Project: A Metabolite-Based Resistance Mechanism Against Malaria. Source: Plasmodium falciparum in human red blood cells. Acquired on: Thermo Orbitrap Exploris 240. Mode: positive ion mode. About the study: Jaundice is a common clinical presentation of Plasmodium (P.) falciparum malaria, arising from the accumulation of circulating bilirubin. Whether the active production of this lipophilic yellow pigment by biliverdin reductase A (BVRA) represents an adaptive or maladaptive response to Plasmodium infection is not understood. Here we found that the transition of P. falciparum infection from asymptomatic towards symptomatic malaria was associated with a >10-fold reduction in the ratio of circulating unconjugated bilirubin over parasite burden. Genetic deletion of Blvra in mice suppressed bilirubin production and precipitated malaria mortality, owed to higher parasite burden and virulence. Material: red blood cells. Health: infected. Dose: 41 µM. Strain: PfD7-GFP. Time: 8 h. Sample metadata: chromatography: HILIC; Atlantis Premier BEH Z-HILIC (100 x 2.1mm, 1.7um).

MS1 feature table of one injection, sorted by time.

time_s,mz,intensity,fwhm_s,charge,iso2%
462,280.818,1.5e5,29,-,-
462,126.920,1.3e5,13,-,-
462,144.102,9.3e4,5,-,-
462,292.835,8.5e4,5,-,-
462,182.057,8.4e4,6,-,-
462,261.144,6.5e4,4,-,-
462,632.686,5.9e4,8,-,-
463,878.575,4.1e5,13,1,98
463,630.687,4.1e5,9,-,-
463,60.304,2.6e5,9,-,-
463,378.804,2.6e5,10,-,-
463,86.060,2.0e5,5,-,-
463,882.571,1.4e5,11,1,24
463,797.614,1.1e5,10,-,-
463,60.526,1.0e5,9,-,-
463,881.574,1.0e5,12,-,-
463,166.950,9.1e4,12,-,-
463,72.712,7.5e4,10,-,-
463,880.076,6.5e4,7,1,43
464,294.849,1.5e5,9,-,-
464,69.633,8.5e4,9,-,-
464,292.834,7.4e4,11,-,-
464,753.632,6.9e4,8,1,-
465,836.594,9.5e4,15,-,-
466,837.593,1.5e5,16,1,38
466,122.929,5.4e4,8,-,-
467,122.928,1.0e5,11,-,-
470,526.756,2.1e5,17,1,39
470,610.717,1.7e5,6,-,-
470,694.679,9.6e4,7,-,-
470,214.084,8.7e4,12,-,-
470,448.740,6.8e4,19,-,-
470,778.640,5.8e4,6,-,-
471,132.102,5.4e5,73,-,-
471,116.070,2.7e5,31,-,-
471,442.795,2.3e5,16,-,-
471,358.834,2.3e5,11,1,28
471,156.042,8.2e4,28,-,-
471,444.793,7.3e4,11,-,-
472,274.873,4.6e5,32,-,-
472,233.078,3.1e5,20,1,7
472,190.912,1.0e5,37,-,-
472,276.871,9.4e4,33,-,-
472,210.089,5.6e4,22,-,-
473,510.782,6.4e4,13,-,-
474,200.068,1.4e5,8,1,-
474,266.151,5.7e4,29,1,-
474,426.821,7.4e4,15,-,-
475,368.219,1.4e5,29,-,-
475,256.081,1.3e5,8,1,-
476,342.860,6.1e4,19,-,-
477,182.057,9.2e4,12,-,-
478,194.117,3.9e5,30,-,-
478,139.123,2.1e5,32,-,-
478,83.060,1.7e5,91,-,-
478,189.052,1.1e5,28,-,-
478,264.844,9.8e4,19,-,-
479,616.175,1.4e5,30,-,-
480,258.899,1.2e5,23,-,-
480,104.107,5.9e4,32,-,-
481,166.086,8.0e4,48,-,-
482,241.154,5.6e5,29,1,-
482,230.079,1.5e5,8,-,-
483,617.179,5.3e4,30,1,-
484,97.076,7.2e4,30,-,-
484,157.133,6.2e4,30,-,-
486,143.154,8.6e4,29,-,-
487,100.112,1.1e5,30,-,-
489,293.063,2.7e5,6,1,8
489,184.985,2.2e5,28,-,-
489,195.123,1.9e5,32,-,-
489,117.138,7.1e4,28,-,-
489,69.045,6.4e4,32,-,-
490,263.082,3.2e5,9,1,-
491,103.123,5.5e4,28,-,-
493,88.075,2.3e5,35,-,-
495,72.081,2.4e5,30,-,-
495,185.983,2.2e5,29,-,-
495,184.180,1.5e5,29,-,-
495,186.981,8.9e4,28,-,-
495,300.201,8.0e4,30,1,-
496,113.107,3.3e5,33,1,-
496,130.159,3.0e5,30,-,-
496,115.123,2.9e5,29,-,-
496,114.066,2.1e5,85,-,-
496,239.149,1.9e5,28,-,-
496,182.165,1.1e5,30,-,-
496,114.091,9.8e4,30,-,-
496,217.104,6.7e4,17,-,-
497,112.896,2.3e5,4,-,-
497,187.107,1.9e5,8,1,-
497,96.922,1.5e5,4,-,-
497,261.144,1.2e5,11,1,-
497,90.091,1.0e5,39,-,-
497,375.321,9.3e4,3,-,-
497,256.175,8.2e4,30,1,-
497,166.086,7.5e4,17,-,-
497,114.893,6.4e4,4,-,-
497,116.107,5.8e4,30,-,-
497,80.948,5.8e4,4,-,-
497,393.339,5.5e4,6,-,-
497,188.128,5.5e4,30,-,-
497,151.096,5.5e4,109,-,-
497,228.195,5.5e4,30,-,-
498,731.998,1.1e5,6,-,-
498,160.097,8.7e4,15,-,-
498,262.128,7.0e4,5,-,-
498,168.069,6.1e4,29,-,-
498,170.117,5.7e4,26,-,-
499,239.106,8.5e4,4,-,-
500,285.047,4.4e5,6,-,-
500,338.050,3.0e5,6,-,-
500,287.044,2.9e5,6,-,-
500,177.043,2.4e5,6,-,-
500,179.040,2.3e5,6,-,-
500,707.075,2.1e5,6,1,-
500,552.059,1.4e5,6,-,-
500,553.058,1.4e5,6,-,-
500,79.230,8.9e4,6,-,-
500,181.037,7.7e4,6,-,-
500,79.008,7.3e4,6,-,-
500,79.452,6.9e4,5,-,-
500,550.062,6.4e4,6,-,-
500,88.063,6.4e4,6,-,-
500,393.050,6.3e4,6,-,-
500,874.072,5.4e4,6,1,58
501,283.050,3.0e5,6,-,-
501,340.047,2.4e5,6,-,-
501,336.053,1.6e5,6,-,-
501,721.054,1.2e5,6,-,-
501,554.056,1.2e5,6,1,42
501,342.044,1.1e5,6,-,-
501,289.041,9.4e4,6,-,-
501,551.061,9.2e4,6,-,-
501,71.037,6.8e4,6,-,-
501,391.053,6.1e4,6,-,-
501,873.073,5.7e4,6,-,-
501,418.553,5.4e4,6,-,-
503,64.016,3.3e5,3,-,-
503,80.947,1.8e5,4,-,-
504,82.945,3.5e5,4,-,-
504,718.021,2.9e5,4,-,-
504,716.024,2.5e5,4,-,-
504,720.018,2.3e5,4,-,-
504,290.002,1.3e5,3,-,-
504,722.015,1.2e5,3,-,-
504,291.999,7.7e4,3,-,-
504,288.005,7.7e4,3,-,-
504,93.019,7.2e4,3,-,-
504,345.002,7.1e4,3,-,-
504,183.996,5.7e4,3,-,-
505,90.976,3.5e5,4,-,-
506,256.820,5.4e5,4,-,-
506,254.823,4.2e5,4,-,-
506,200.859,4.0e5,5,-,-
506,372.737,4.0e5,4,-,-
506,374.734,2.8e5,4,-,-
506,318.773,2.7e5,4,-,-
506,258.817,2.6e5,4,-,-
506,428.699,2.6e5,3,-,-
506,75.100,2.0e5,6,-,-
506,370.740,1.9e5,4,-,-
506,72.081,1.8e5,10,-,-
506,194.117,1.6e5,4,-,-
506,743.760,7.3e4,5,-,-
506,80.950,7.1e4,6,-,-
507,138.906,5.3e5,5,-,-
507,450.753,4.8e5,3,-,-
507,382.766,4.5e5,4,-,-
507,326.805,4.1e5,4,-,-
507,65.019,3.7e5,4,-,-
507,448.756,3.3e5,3,-,-
507,434.690,3.0e5,3,-,-
507,266.849,3.0e5,4,-,-
507,264.852,3.0e5,4,-,-
507,568.668,1.6e5,3,-,-
507,121.974,1.4e5,7,-,-
507,273.167,6.1e4,4,-,-
508,528.769,5.5e5,4,-,-
508,458.785,4.7e5,4,-,-
508,526.772,4.3e5,4,-,-
508,596.756,4.2e5,4,-,-
508,594.760,4.0e5,3,-,-
508,664.744,3.7e5,4,-,-
508,394.792,3.7e5,4,-,-
508,472.808,3.5e5,4,-,-
508,336.834,3.4e5,4,-,-
508,540.795,3.0e5,5,-,-
508,732.731,2.8e5,4,-,-
508,462.779,2.7e5,4,-,-
508,530.766,2.6e5,3,-,-
508,210.888,2.6e5,6,-,-
508,598.753,2.3e5,3,-,-
508,662.747,2.2e5,4,-,-
508,584.731,2.1e5,4,-,-
508,730.734,2.1e5,5,-,-
508,800.718,1.6e5,5,-,-
508,278.875,1.3e5,5,-,-
508,220.924,9.0e4,8,-,-
508,123.971,7.7e4,4,-,-
509,674.773,4.7e5,5,-,-
509,742.760,3.3e5,5,-,-
509,346.862,3.0e5,6,-,-
509,740.763,2.8e5,6,-,-
509,150.932,2.8e5,6,-,-
509,414.849,2.8e5,6,-,-
509,482.836,2.8e5,5,-,-
509,810.747,2.6e5,5,-,-
509,808.750,2.5e5,5,-,-
509,608.782,2.1e5,5,-,-
509,878.734,1.7e5,4,-,-
509,876.737,1.4e5,4,-,-
509,798.721,1.3e5,4,-,-
509,676.770,1.3e5,5,-,-
509,666.741,1.3e5,6,-,-
509,158.967,1.1e5,6,-,-
509,734.728,8.9e4,4,-,-
509,82.026,8.5e4,8,-,-
509,868.705,8.4e4,4,-,-
509,356.898,5.4e4,5,-,-
510,105.042,4.2e5,9,-,-
510,132.003,2.6e5,6,-,-
510,550.823,2.0e5,5,-,-
510,618.811,1.9e5,4,-,-
510,886.766,1.7e5,7,1,82
510,794.813,1.3e5,6,-,-
510,65.013,9.9e4,9,-,-
510,69.428,8.8e4,5,-,-
510,424.885,6.7e4,5,-,-
510,853.771,6.7e4,4,-,-
510,818.779,4.5e5,6,1,68
510,91.980,4.4e5,8,-,-
510,896.795,3.1e5,7,-,-
510,104.070,2.0e5,14,-,-
510,62.988,1.8e5,7,-,-
510,862.802,1.5e5,7,1,-
510,270.977,1.5e5,8,-,-
510,61.874,1.1e5,6,-,-
510,267.978,1.1e5,6,-,-
510,823.793,1.0e5,4,1,-
510,898.792,7.5e4,8,-,-
510,70.542,7.0e4,4,-,-
510,726.827,6.0e4,7,-,-
511,90.978,2.6e5,7,-,-
511,90.978,2.6e5,6,-,-
511,90.979,1.5e5,4,-,-
511,765.835,1.4e5,7,-,-
511,858.785,8.2e4,6,-,-
511,857.787,7.4e4,6,-,-
511,891.780,6.9e4,7,-,-
511,727.826,6.7e4,7,-,-
511,81.031,6.6e4,10,-,-
512,135.003,1.9e5,8,-,-
512,158.960,1.5e5,7,-,-
512,804.842,1.2e5,6,-,-
512,146.081,1.0e5,66,-,-
512,892.779,9.4e4,7,-,-
512,166.086,7.3e4,9,-,-
513,872.830,1.2e5,5,-,-
513,64.017,1.1e5,10,-,-
513,833.822,1.1e5,7,-,-
513,443.333,5.8e4,16,-,-
514,867.815,1.0e5,8,1,-
514,331.208,7.1e4,22,-,-
514,897.796,7.1e4,9,-,-
515,305.156,1.2e5,12,-,-
515,352.245,6.6e4,9,-,-
516,261.130,3.4e5,14,1,-
516,273.167,7.6e4,19,-,-
517,217.104,3.4e5,15,-,-
517,320.132,6.8e4,7,-,-
518,173.078,2.1e5,13,-,-
518,250.041,1.1e5,6,-,-
518,215.125,6.5e4,17,-,-
519,132.102,4.6e5,37,-,-
519,144.102,1.9e5,7,1,-
519,250.177,6.6e4,14,-,-
519,299.182,5.8e4,17,-,-
520,241.154,8.2e4,37,-,-
520,204.226,7.4e4,38,-,-
520,504.845,6.6e4,13,-,-
520,417.879,6.1e4,19,-,-
520,582.861,5.6e4,13,-,-
521,194.117,3.6e5,25,-,-
521,514.874,7.4e4,15,-,-
522,446.887,1.3e5,12,-,-
522,378.900,1.3e5,19,-,-
523,242.925,2.6e5,21,-,-
523,310.912,8.8e4,17,-,-
523,368.871,6.5e4,14,-,-
523,436.858,6.1e4,14,-,-
523,115.123,3.4e5,29,-,-
523,72.081,2.4e5,64,-,-
523,184.180,1.7e5,40,-,-
523,117.138,7.1e4,60,-,-
523,103.123,5.5e4,24,-,-
524,118.086,3.3e5,17,-,-
524,305.148,1.2e5,9,-,-
524,232.896,1.1e5,18,-,-
524,349.891,8.5e4,21,-,-
524,69.045,6.2e4,63,-,-
525,113.107,3.4e5,30,-,-
525,261.144,2.2e5,6,1,-
525,88.075,2.2e5,25,-,-
526,139.123,2.4e5,61,-,-
527,143.154,9.1e4,62,-,-
529,130.159,2.8e5,63,1,-
529,245.106,2.1e5,11,1,5
529,187.107,6.4e4,6,-,-
531,230.095,1.9e5,7,1,-
531,100.112,1.1e5,65,-,-
531,274.085,1.1e5,11,1,-
531,312.004,7.1e4,10,-,-
532,253.121,5.9e4,12,-,-
533,267.088,8.1e4,8,-,-
535,129.102,1.1e5,38,-,-
535,244.016,7.0e4,11,-,-
535,176.029,3.0e5,10,1,-
535,278.123,1.2e5,14,-,-
535,90.091,9.0e4,61,-,-
535,86.060,7.9e4,11,-,-
537,102.127,1.5e5,30,-,-
537,305.303,1.4e5,75,-,-
537,190.126,6.4e4,61,-,-
537,277.104,5.8e4,54,-,-
538,406.131,1.8e5,8,1,-
538,384.149,7.8e4,10,-,-
538,97.076,6.2e4,61,-,-
538,617.179,5.3e4,59,-,-
539,247.140,1.2e5,10,1,-
540,422.105,8.5e4,8,-,-
540,249.155,5.6e4,12,-,-
541,244.028,1.7e5,14,-,-
542,416.197,5.2e5,8,1,-
542,438.179,3.5e5,9,1,-
542,133.073,3.2e5,11,-,-
542,192.014,2.1e5,12,1,9
542,329.091,2.0e5,9,1,-
542,509.247,2.0e5,10,1,-
542,547.266,1.4e5,8,1,-
542,616.175,1.2e5,58,-,-
542,460.161,1.2e5,8,-,-
542,312.015,1.2e5,13,-,-
542,569.248,1.1e5,8,-,-
542,256.175,8.4e4,57,-,-
542,454.153,5.6e4,7,-,-
543,307.110,4.7e5,10,1,-
543,132.080,2.8e5,5,1,46
543,132.074,2.1e5,10,-,-
543,94.062,1.7e5,6,-,-
543,152.022,1.1e5,12,-,-
543,378.177,9.5e4,12,1,-
543,233.999,7.6e4,12,-,-
543,132.081,7.3e4,9,-,-
543,264.143,7.0e4,8,-,-
543,323.083,6.6e4,10,-,-
543,327.989,5.4e4,12,-,-
544,136.048,4.0e5,12,1,-
544,74.098,9.0e4,11,-,-
545,134.019,1.1e5,11,-,-
545,400.159,9.7e4,13,-,-
545,356.196,5.5e4,8,-,-
546,120.065,1.8e5,4,-,-
546,162.112,7.9e4,34,-,-
547,247.108,3.5e5,15,1,4
547,263.082,4.0e5,15,1,7
547,368.219,6.4e4,21,1,-
549,146.165,3.6e5,39,-,-
552,126.022,1.2e5,8,-,-
552,169.986,1.0e5,8,-,-
552,156.149,6.3e4,58,-,-
553,164.029,3.6e5,11,1,-
553,124.079,2.1e5,10,-,-
553,168.043,1.0e5,11,-,-
553,300.004,9.6e4,13,-,-
553,102.055,7.7e4,10,-,-
554,180.003,1.5e5,11,-,-
554,305.069,8.8e4,7,-,-
554,232.016,6.8e4,13,-,-
555,129.066,2.5e5,11,1,-
557,194.117,2.8e5,19,-,-
559,113.107,3.2e5,22,-,-
559,157.133,6.3e4,58,-,-
559,115.123,3.1e5,17,-,-
559,184.180,1.8e5,19,1,-
561,265.202,8.5e4,9,1,-
563,115.123,3.1e5,5,-,-
563,284.206,7.3e4,51,-,-
566,385.128,7.5e4,10,1,-
566,305.148,5.6e4,13,-,-
567,300.201,7.9e4,58,-,-
567,116.107,6.7e4,59,-,-
568,118.086,3.2e5,5,-,-
570,182.165,1.4e5,59,-,-
570,240.180,8.7e4,46,-,-
571,75.100,4.6e5,10,-,-
571,115.123,3.1e5,8,-,-
571,114.091,1.0e5,63,-,-
571,195.122,2.1e5,61,-,-
572,247.108,1.7e5,4,-,-
